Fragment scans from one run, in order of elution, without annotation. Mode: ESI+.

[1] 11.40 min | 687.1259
667.4469 (100), 667.7806 (98), 668.1155 (51), 668.4490 (21), 668.7838 (9), 685.4238 (30), 687.1289 (72)

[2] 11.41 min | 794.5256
90.9770 (2), 117.0913 (2), 158.9625 (2), 226.9505 (6), 371.2267 (2), 389.2442 (2), 409.2690 (2), 438.2834 (2), 447.2912 (3), 467.3034 (2), 496.8221 (4), 525.3441 (3), 667.7818 (2), 737.4844 (3), 773.9855 (2), 790.5237 (4), 790.7785 (4), 791.0254 (3), 791.1949 (2), 791.5322 (3), 791.7609 (3), 792.0303 (3), 792.1958 (2), 792.5182 (5), 792.8547 (2), 794.5267 (100)

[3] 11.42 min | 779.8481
165.0859 (3), 226.9477 (4), 265.9602 (4), 389.2411 (3), 409.2611 (4), 438.2838 (4), 467.3036 (3), 496.3185 (3), 525.3442 (3), 667.4318 (2), 667.7754 (3), 737.4831 (3), 760.4981 (3), 762.7522 (3), 776.0234 (2), 776.2603 (3), 776.5157 (8), 776.7462 (3), 777.0101 (3), 777.2028 (3), 777.2481 (3), 777.5218 (5), 777.7494 (3), 777.8765 (3), 778.0183 (3), 778.2520 (4), 779.8500 (100)

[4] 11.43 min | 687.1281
226.9515 (2), 667.4471 (50), 667.7807 (46), 668.1160 (25), 668.4502 (11), 668.7857 (2), 685.4255 (7), 687.1283 (100)

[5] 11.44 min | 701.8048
90.9769 (4), 158.9631 (20), 226.9493 (92), 294.9317 (4), 362.9198 (13), 430.9050 (5), 496.3230 (5), 679.4435 (5), 698.4736 (4), 701.8015 (100)

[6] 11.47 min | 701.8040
90.9752 (4), 158.9626 (13), 226.9500 (61), 294.9385 (4), 362.9229 (11), 389.2456 (2), 409.2603 (3), 430.9119 (4), 447.2871 (2), 505.3263 (3), 679.4529 (4), 701.8038 (100)

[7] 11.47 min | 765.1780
158.9616 (4), 218.9163 (2), 226.9502 (15), 362.9191 (4), 681.6091 (2), 729.7252 (3), 746.4827 (2), 748.4874 (3), 761.5109 (5), 761.7399 (2), 761.8511 (4), 762.1961 (6), 762.2537 (2), 762.4973 (6), 762.7487 (2), 762.9982 (5), 763.1893 (2), 763.5162 (5), 765.1791 (100)

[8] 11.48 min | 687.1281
226.9504 (1), 409.2591 (1), 438.2834 (1), 467.8083 (1), 496.3263 (1), 563.3726 (1), 621.4089 (1), 667.4474 (8), 667.7828 (7), 668.1155 (5), 668.4492 (1), 668.7873 (1), 670.9355 (1), 685.4276 (2), 687.1281 (100)

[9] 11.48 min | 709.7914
365.1322 (21), 366.1386 (5), 667.4448 (7), 667.7777 (5), 668.1171 (6), 686.1210 (6), 686.4487 (4), 686.7953 (96), 687.1301 (100), 687.4626 (68), 687.7984 (39), 688.1355 (16), 688.4636 (4), 707.4716 (17), 707.7110 (12), 707.9595 (11), 708.2152 (6)

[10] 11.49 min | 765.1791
90.9779 (2), 158.9632 (3), 226.9495 (20), 362.9270 (3), 389.2512 (2), 430.9070 (2), 438.2843 (1), 729.7280 (2), 729.9769 (2), 749.4930 (1), 749.7570 (2), 749.9990 (2), 751.4844 (2), 751.9761 (1), 761.5074 (3), 761.8435 (3), 761.9973 (1), 762.1902 (2), 762.5102 (3), 762.7438 (2), 762.8331 (2), 762.8651 (2), 762.9091 (2), 762.9769 (2), 763.0858 (4), 763.2386 (3), 763.5064 (5), 765.1771 (100)

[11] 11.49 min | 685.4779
186.1229 (10), 226.9464 (13), 380.2426 (11), 409.2657 (12), 409.7639 (11), 438.2818 (20), 447.2909 (25), 467.3063 (21), 505.3304 (11), 554.3625 (13), 621.3990 (15), 667.4460 (100), 667.7814 (98), 668.1145 (39), 671.1806 (11), 671.4300 (12), 679.4537 (20), 681.8109 (11), 681.9382 (24), 682.1976 (37), 682.4410 (38), 682.5919 (12), 682.6954 (27), 682.9459 (15), 683.4373 (15)

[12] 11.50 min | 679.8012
117.0911 (9), 135.0018 (9), 157.1019 (5), 158.9638 (8), 226.9491 (10), 270.9735 (6), 337.1010 (46), 338.1052 (8), 365.1323 (100), 366.1346 (23), 371.2359 (5), 380.2417 (7), 389.2442 (14), 409.2615 (9), 438.2823 (10), 438.7823 (5), 447.2914 (10), 467.3060 (8), 496.3269 (11), 505.3334 (6), 621.4063 (9), 660.1745 (6), 661.4480 (6), 676.7773 (30), 677.1139 (32), 677.3352 (7), 677.4467 (35), 677.7847 (12)

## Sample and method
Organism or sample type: Homo sapiens
Acquired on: impact
Study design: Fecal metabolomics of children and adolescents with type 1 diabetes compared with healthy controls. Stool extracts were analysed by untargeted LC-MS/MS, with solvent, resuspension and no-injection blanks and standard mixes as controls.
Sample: extract: methanol-water (1:1); method: C18 reverse phase, positive ESI, Bruker Maxis Impact; clinical group: type 1 diabetes; material: feces
Data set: SEED Grants - - Fecal
Accession: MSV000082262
